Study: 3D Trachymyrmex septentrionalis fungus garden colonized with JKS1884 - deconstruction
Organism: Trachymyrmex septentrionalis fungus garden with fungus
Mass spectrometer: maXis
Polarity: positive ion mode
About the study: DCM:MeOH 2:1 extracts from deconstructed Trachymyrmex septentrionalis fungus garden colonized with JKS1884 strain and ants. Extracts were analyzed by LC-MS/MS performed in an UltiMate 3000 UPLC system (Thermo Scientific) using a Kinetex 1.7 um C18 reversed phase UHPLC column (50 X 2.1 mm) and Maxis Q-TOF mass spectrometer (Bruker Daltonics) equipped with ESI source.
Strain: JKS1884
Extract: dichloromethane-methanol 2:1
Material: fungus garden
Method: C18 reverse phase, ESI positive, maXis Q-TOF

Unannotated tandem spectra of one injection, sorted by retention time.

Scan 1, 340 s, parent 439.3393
+++ >25%: 437.1959	439.3363 | ++ 5-25%: 95.0797	105.0725	137.0651	153.0143	187.1469	188.9183	201.0922	235.1491	249.1608	299.2640	303.1254	378.3182	390.1280 | + <5%: 117.0695	135.1187	143.0917	152.0432	173.1043	191.0008	193.1167	194.1022	215.1400	221.1150	255.0790	256.1091	268.2692	269.1992	294.1913	304.1181	341.0250	437.2990

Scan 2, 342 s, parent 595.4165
+++ >25%: 169.1341	197.1286	201.1602	211.1430	310.2120	324.2264	395.2677 | ++ 5-25%: 183.1505	184.1461	198.1303	202.1656	212.1480	255.1684	309.2052	309.2341	311.2108	335.1501	353.1678	396.2654	409.2852	593.3527	593.8511 | + <5%: 104.1096	152.0713	170.1335	187.1436	213.1493	270.1473	271.1452	325.2262	340.2557	354.1518	368.2520	393.7204	515.1013	595.4086

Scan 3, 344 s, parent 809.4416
+++ >25%: 257.1132	356.1798	441.2317 | ++ 5-25%: 128.0720	258.1158	266.1456	284.1588	328.1849	357.1829	369.2119	370.2017	442.2377 | + <5%: 102.0552	185.0906	229.1184	256.1285	256.1693	263.1223	268.1624	270.1446	271.1341	283.1690	285.1632	313.1814	315.1684	329.1844	341.2130	342.2058	355.1969	358.1841	371.2153	441.1744	443.2440	455.2522	456.2647

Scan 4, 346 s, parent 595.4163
+++ >25%: 183.1493	197.1284	201.1589	211.1436	310.2125	311.2141	324.2263 | ++ 5-25%: 169.1321	185.1610	198.1377	212.1505	296.1898	309.2341	325.2426	368.2585	395.2643	396.2694	409.2772	415.2157	593.8405 | + <5%: 110.0697	124.0996	138.1016	184.1325	184.1509	187.1531	214.1168	265.0073	279.2058	282.2325	303.1377	323.2235	381.2489	557.1053	593.3622	595.4199

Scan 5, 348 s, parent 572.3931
+++ >25%: 183.1492	201.1597	211.1437	256.1287	324.2279	355.1965 | ++ 5-25%: 101.0724	128.0712	169.1333	197.1278	212.1468	228.1335	257.1325	271.1285	310.2127	325.2327	356.2001	369.2113	409.2799	454.2634 | + <5%: 100.0770	104.1091	132.1042	183.1132	184.1501	200.1360	225.1619	235.1479	253.1581	327.1997	341.2204	370.2083	395.2672	410.2825	455.2676	468.2830

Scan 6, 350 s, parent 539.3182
+++ >25%: 256.1281	257.1292	355.1952	483.2495 | ++ 5-25%: 101.0704	104.1162	128.0745	146.9834	183.1135	197.0929	225.1246	228.1315	229.1346	243.0968	327.1947	328.1911	337.2783	356.1791	356.2009	454.2651 | + <5%: 98.9839	102.0560	169.0529	181.1059	182.1053	185.1623	200.1382	202.0784	202.1128	223.0656	242.1198	319.1893	327.1523	351.1548	455.2727	484.2516

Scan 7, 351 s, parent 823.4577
+++ >25%: 271.1279	370.1968	455.2492 | ++ 5-25%: 142.0882	257.1124	266.1509	272.1315	284.1594	342.2021	356.1803	369.2119	371.2002	456.2496 | + <5%: 102.0563	114.0918	167.0836	185.0925	201.1240	229.1180	230.1252	256.1290	258.1114	273.1284	285.1563	296.1566	298.1763	314.1695	328.1861	341.2176	343.2061	372.2072	383.2252	384.2136	441.2367	457.2539	469.2759

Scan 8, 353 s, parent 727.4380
+++ >25%: 201.1613	215.1754	257.1124	271.1292	356.1813	369.2112	370.1972	441.2339	455.2496	631.4155	645.4301 | ++ 5-25%: 128.0707	202.1604	216.1794	258.1171	272.1326	284.1592	324.2275	328.1869	342.2010	357.1828	371.2001	384.2112	409.2822	442.2367	456.2546	469.2641	470.2703	617.3989	618.4215	632.4171	646.4329 | + <5%: 142.0876	270.1468	385.2121	618.3943

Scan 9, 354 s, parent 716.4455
+++ >25%: 257.1125	324.2271	356.1813	369.2119	370.1969	409.2797	455.2488 | ++ 5-25%: 128.0713	201.1595	211.1434	215.1752	258.1165	284.1600	325.2293	342.2018	371.2004	395.2643	410.2831	441.2332	442.2369	456.2524	609.4322	692.4346	693.4374 | + <5%: 102.0567	183.1490	266.1499	271.1286	285.1636	328.1854	341.2180	357.1851	381.2845	457.2539	466.2649	579.3472

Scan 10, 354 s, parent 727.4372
+++ >25%: 201.1599	257.1129	370.1963	455.2486	456.2518	631.4149 | ++ 5-25%: 128.0709	215.1759	258.1169	270.1439	284.1599	324.2265	342.2018	356.1809	369.2126	371.1999	383.2296	409.2788	441.2338	632.4180	645.4286 | + <5%: 102.0556	202.1620	271.1306	328.1868	343.2044	357.1840	372.2006	384.2228	410.2804	442.2381	457.2552	468.2776	469.2770	633.4185	646.4367

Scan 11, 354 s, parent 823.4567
+++ >25%: 257.1129	370.1966	455.2489 | ++ 5-25%: 128.0720	258.1155	270.1435	284.1592	342.2010	369.2115	371.1998	456.2535 | + <5%: 102.0565	167.0808	185.0919	199.1449	215.1379	243.1313	259.1162	266.1506	271.1282	285.1626	328.1857	341.2154	343.2032	372.2026	454.2636	457.2533

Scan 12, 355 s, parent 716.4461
+++ >25%: 201.1596	257.1127	324.2274	369.2124	370.1977	409.2799	455.2488 | ++ 5-25%: 128.0716	211.1436	215.1754	258.1158	284.1596	325.2302	341.2180	342.2015	356.1808	371.2002	395.2633	410.2836	441.2345	456.2523	609.4321	692.4338	693.4371 | + <5%: 183.1487	266.1487	271.1277	285.1631	310.2112	328.1841	343.2047	372.2020	381.2850	384.2122	457.2538	579.3519

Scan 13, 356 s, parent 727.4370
+++ >25%: 201.1596	257.1133	369.2125	370.1964	455.2491	631.4152 | ++ 5-25%: 128.0708	202.1632	215.1739	258.1168	270.1451	271.1290	284.1582	324.2265	342.2010	356.1820	371.2018	383.2278	384.2157	409.2791	441.2315	456.2519	468.2816	469.2702	632.4167	633.4194 | + <5%: 185.0929	211.1450	256.1299	343.2049	372.2018	391.2483	410.2802	454.2604	457.2512	645.4292

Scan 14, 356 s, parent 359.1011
+++ >25%: 359.1031 | ++ 5-25%: 107.0483	121.0674	133.1027	145.0505	183.1640	187.0650	220.9968	222.9870	241.2020	258.1544	294.2790	312.2913	330.0659	346.2353 | + <5%: 202.1093	258.1902	290.2629	296.2966	341.1812

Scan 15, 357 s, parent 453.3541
+++ >25%: 313.2734	453.3537 | ++ 5-25%: 155.0106	256.1289	282.2769	314.2775 | + <5%: 95.0861	98.9833	101.0730	109.1006	123.1214	124.0146	128.0703	134.0596	141.1743	142.0263	173.0198	173.1321	188.0731	202.0505	203.0523	204.0646	213.1645	216.0643	230.0827	239.2354	248.0547	257.1266	257.2464	266.0703	276.0804	283.2830	315.2754	434.2419	451.2290

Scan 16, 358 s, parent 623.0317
+++ >25%: 477.9880	540.0056	558.0170	623.0322 | ++ 5-25%: 183.1492	211.1439	215.1750	287.9458	289.9421	324.2274	331.9535	351.9598	373.9644	393.9702	409.2802	413.9759	415.9716	455.9868	457.9827	475.9937	541.0076 | + <5%: 290.9252	325.2311	329.9576	333.9503	395.9671	478.9893

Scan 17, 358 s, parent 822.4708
+++ >25%: 256.1295	257.1140	369.2126	370.2045	454.2643 | ++ 5-25%: 101.0713	128.0697	271.1272	284.1613	341.2206	371.2072	384.2101	455.2539 | + <5%: 104.1120	142.0865	185.0911	214.1568	228.1369	242.1488	243.1344	258.1151	266.1446	268.1707	283.1738	309.1848	327.2020	342.1983	353.2239	356.1771	357.2203	373.2042	377.3321	433.2340	453.3541	456.2577	469.2640

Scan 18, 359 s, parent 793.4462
+++ >25%: 257.1125	356.1814	441.2341 | ++ 5-25%: 128.0721	169.0978	258.1160	268.1650	328.1855	353.2159	357.1841	442.2324 | + <5%: 102.0567	104.1085	201.1225	229.1163	240.1699	257.0657	259.1170	269.1661	271.1287	314.1690	325.2213	329.1866	354.2199	358.1908	370.1920	443.2360	455.2460	518.3176

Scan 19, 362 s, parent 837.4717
+++ >25%: 271.1284	384.2119	469.2646 | ++ 5-25%: 142.0870	257.1132	272.1312	284.1600	356.2169	369.2121	370.2018	385.2160	470.2666 | + <5%: 102.0559	114.0919	185.0929	215.1391	243.1345	256.1297	266.1499	273.1322	285.1626	328.1856	341.2144	342.2014	355.1967	357.2203	371.2030	383.2271	386.2161	440.2530	455.2463	471.2704

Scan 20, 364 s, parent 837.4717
+++ >25%: 270.1432	271.1288	383.2278	384.2124	469.2653 | ++ 5-25%: 142.0872	257.1127	272.1313	284.1610	356.2162	369.2128	370.1961	385.2149	455.2463	468.2816	470.2662 | + <5%: 102.0562	114.0915	185.0896	199.1426	215.1419	243.1373	258.1173	266.1490	273.1298	285.1662	298.1726	310.1761	327.1983	328.1854	342.2031	357.2199	371.1951	386.2139	440.2512	456.2531

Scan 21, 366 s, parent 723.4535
+++ >25%: 257.1130	324.2282	369.2119	370.1977	409.2792	455.2475 | ++ 5-25%: 128.0711	184.0726	201.1587	211.1434	215.1758	258.1170	271.1281	284.1587	325.2305	342.2003	371.1999	384.2107	410.2824	456.2532	466.2665	469.2663	631.4145	632.4188	692.4379 | + <5%: 183.1500	216.1789	266.1508	285.1633	341.2160	343.2051	372.2023	457.2570	623.4479	633.4200	693.4373

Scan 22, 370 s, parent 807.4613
+++ >25%: 257.1125	370.1961	455.2485 | ++ 5-25%: 128.0712	169.0979	258.1157	268.1655	342.2014	353.2175	371.1995	456.2513 | + <5%: 102.0560	141.1040	199.1439	215.1385	243.1329	259.1174	269.1682	270.1451	271.1288	325.2240	328.1867	343.2032	354.2186	369.2124	372.1996	454.2631	457.2529

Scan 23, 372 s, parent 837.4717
+++ >25%: 271.1280	384.2120	469.2649 | ++ 5-25%: 142.0870	272.1311	284.1592	356.2168	369.2125	370.2014	385.2154	470.2686 | + <5%: 102.0567	114.0924	167.0819	185.0914	199.1436	215.1389	243.1343	257.1119	266.1505	273.1337	285.1642	310.1758	328.1859	341.2191	357.2189	371.2115	383.2317	386.2161	455.2483	471.2699

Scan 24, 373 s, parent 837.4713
+++ >25%: 271.1281	384.2116	469.2641 | ++ 5-25%: 142.0864	257.1135	272.1315	284.1597	356.2170	369.2125	370.1978	385.2144	470.2669 | + <5%: 102.0568	114.0921	143.0906	185.0925	199.1435	215.1406	243.1332	258.1166	266.1491	273.1310	283.1772	285.1637	298.1737	328.1853	329.1900	341.2139	342.2023	357.2203	371.2044	383.2265	386.2181	455.2487	456.2507	471.2684

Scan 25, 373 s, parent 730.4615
+++ >25%: 215.1751	271.1283	324.2272	369.2122	384.2119	409.2795	469.2645 | ++ 5-25%: 142.0869	211.1427	257.1129	272.1312	284.1596	325.2302	356.2159	370.2078	383.2273	385.2149	410.2821	455.2493	470.2673	623.4492	692.4337	693.4379 | + <5%: 102.0564	183.1494	215.1410	216.1781	266.1477	285.1621	328.1880	341.2175	357.2207	371.2088	381.2836	471.2694	579.3493

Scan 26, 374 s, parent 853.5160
+++ >25%: 296.1968	355.1959	381.2489	440.2498	612.4073	613.4097	653.3614	809.4537 | ++ 5-25%: 256.1291	356.1996	382.2503	441.2533	442.2617	509.3065	510.3151	568.3094	581.3671	594.3953	614.4121	654.3633	655.3748	666.4200	724.3990	725.4023	810.4527 | + <5%: 185.0927	211.1438	232.1659	357.2071	469.2690	527.3165	569.3089	595.3898	667.4216	794.4819	822.5042

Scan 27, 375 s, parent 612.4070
+++ >25%: 183.1490	211.1439	324.2272	325.2295	409.2793 | ++ 5-25%: 184.1525	201.1592	212.1477	296.1961	317.2070	381.2474	410.2821	610.3765	610.8663 | + <5%: 197.1311	202.1650	213.1489	215.1426	223.1426	237.1566	271.1296	293.1117	297.1976	308.1981	310.2126	311.2171	318.2124	323.2413	326.2347	381.2834	382.2531	382.2857	409.2351	411.2852	477.2681	562.3225

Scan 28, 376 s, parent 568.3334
+++ >25%: 142.0867	271.1285 | ++ 5-25%: 102.0566	215.1408	243.1352	272.1320	356.2196	384.2105	385.2157 | + <5%: 114.0923	143.0907	185.1664	197.1296	213.1611	216.1464	229.1203	256.1268	257.1122	270.1430	273.1341	342.2019	357.2175	483.2791	484.2906

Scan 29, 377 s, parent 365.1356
+++ >25%: 283.2628	365.1355 | ++ 5-25%: 123.1122	193.1032	201.1253	202.1064	211.1488	215.1550	221.1375	226.1814	243.0997	266.1661	284.1792	284.2585	302.1937	326.2164	340.3251	342.3226 | + <5%: 102.0944	128.1055	137.0946	146.1035	177.1629	184.0802	187.1220	190.1237	191.1073	253.1637	274.0175	276.1214	336.1560	341.3276

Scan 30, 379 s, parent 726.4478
+++ >25%: 201.1603	271.1288	370.1963	384.2128	385.2151	455.2499	469.2653	631.4161	632.4181 | ++ 5-25%: 142.0879	215.1758	257.1129	268.1649	272.1319	324.2282	353.2186	356.2179	371.2014	409.2790	456.2547	470.2678	633.4248	645.4313	646.4324 | + <5%: 102.0560	202.1622	243.1391	258.1199	270.1424	328.1875	342.2024	354.2202	357.2211	386.2186	471.2679	698.4243

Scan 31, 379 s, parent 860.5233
+++ >25%: 296.1964	355.1966	381.2483	440.2488	441.2521	612.4076	626.4233	653.3628	667.3773 | ++ 5-25%: 256.1289	356.2000	357.2102	382.2515	442.2642	443.2676	509.3073	510.3111	568.3088	569.3126	581.3658	613.4108	627.4252	654.3646	666.4184	668.3815	669.3887	724.4000	737.4583	738.4163	739.4205	809.4526	810.4564	822.5121	823.4686	824.4705 | + <5%: 614.4125

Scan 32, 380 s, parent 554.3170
+++ >25%: 257.1134	370.1961 | ++ 5-25%: 102.0564	128.0718	258.1162	342.2008	371.2022 | + <5%: 100.0776	103.0626	114.1281	129.0733	185.1642	197.1309	214.1514	215.1404	239.0976	243.1351	244.1350	256.1301	259.1227	343.2052	344.1971	469.2678	470.2681

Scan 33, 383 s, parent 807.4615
+++ >25%: 257.1131	370.1960	455.2507 | ++ 5-25%: 128.0726	169.0961	258.1147	268.1644	342.2013	353.2166	371.2005	456.2520 | + <5%: 102.0585	129.0704	199.1451	215.1385	243.1336	256.1323	267.1812	269.1689	270.1484	271.1370	325.1882	328.1829	343.2079	354.2245	369.2138	372.1995	437.2531	454.2731

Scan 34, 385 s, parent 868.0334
+++ >25%: 355.1967	381.2487	440.2491	626.4231	627.4247	667.3774	668.3808	823.4705 | ++ 5-25%: 256.1288	296.1968	356.2002	357.2108	382.2519	441.2524	442.2645	454.2645	509.3095	510.3107	568.3087	569.3123	581.3650	612.4090	628.4301	666.4182	669.3896	681.3920	737.4566	738.4149	739.4200	822.5082	824.4695 | + <5%: 313.1869	371.2291	443.2646	794.4771	825.4726

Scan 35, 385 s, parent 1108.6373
+++ >25%: 355.1965	440.2495	667.3765	668.3790	738.4148	823.4684 | ++ 5-25%: 256.1289	356.1999	384.2220	441.2513	568.3084	569.3105	669.3852	739.4161	824.4713	825.4763	910.5016	1005.5782	1108.6342 | + <5%: 185.0932	228.1336	257.1310	313.1875	327.2010	357.1965	442.2530	454.2656	457.2776	469.2765	570.3165	670.3860	740.4199	826.4750	892.4894	911.5058	1006.5724

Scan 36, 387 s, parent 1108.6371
+++ >25%: 355.1967	440.2492	667.3782	668.3796	738.4143	823.4683 | ++ 5-25%: 256.1281	313.1877	356.2001	369.2114	384.2234	441.2523	454.2661	455.2640	568.3090	569.3098	669.3874	739.4211	824.4727	910.5031	1108.6383 | + <5%: 257.1289	299.1719	327.1980	370.2091	412.2500	442.2524	483.2924	570.3134	582.3273	670.3918	740.4186	825.4734	911.5097	1005.5715	1006.5751

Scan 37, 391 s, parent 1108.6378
+++ >25%: 355.1963	440.2507	454.2646	455.2701	667.3734	668.3790	738.4131	823.4688 | ++ 5-25%: 240.0950	242.1524	256.1284	257.1338	299.1729	327.2007	341.2008	356.2019	369.2061	370.2050	371.2052	384.2131	441.2526	469.2754	471.2473	568.3101	569.3184	582.3336	653.3611	669.3798	739.4263	740.4229	824.4785	825.4504	825.4826	910.4996	1005.5730	1006.5881

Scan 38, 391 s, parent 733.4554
+++ >25%: 215.1757	257.1131	271.1277	384.2126	469.2642	645.4279 | ++ 5-25%: 142.0859	184.0711	211.1423	216.1704	268.1696	270.1444	272.1327	324.2309	325.2382	339.2878	353.2210	354.2227	356.2184	357.2085	367.2386	370.1953	383.2243	385.2153	409.2786	410.2842	437.1881	441.2748	455.2466	468.2807	470.2697	646.4346	647.4254 | + <5%: 183.1508	258.1178	648.4367

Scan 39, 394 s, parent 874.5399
+++ >25%: 355.1968	454.2657	455.2684	626.4230	681.3936 | ++ 5-25%: 256.1288	296.1963	327.2020	356.2003	381.2488	382.2527	440.2506	442.2658	509.3085	582.3253	627.4269	628.4297	648.4062	649.4113	666.4194	667.3787	669.3936	682.3965	752.4337	822.5103	837.4850	838.4844 | + <5%: 357.2101	369.2130	456.2753	510.3139	541.3354	581.3687	583.3251	737.4547	753.4336

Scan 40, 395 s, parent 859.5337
+++ >25%: 296.1972	355.1970	381.2494	440.2493	626.4235	627.4254	667.3773	668.3800	823.4672 | ++ 5-25%: 256.1284	297.1994	341.2163	356.2018	382.2536	426.2710	441.2519	454.2650	455.2685	509.3076	510.3126	565.3727	568.3086	608.4108	612.4095	628.4291	650.4238	653.4005	669.3845	681.3963	721.4634	738.4147	739.4195	778.4835	806.5167	824.4728 | + <5%: 313.1863
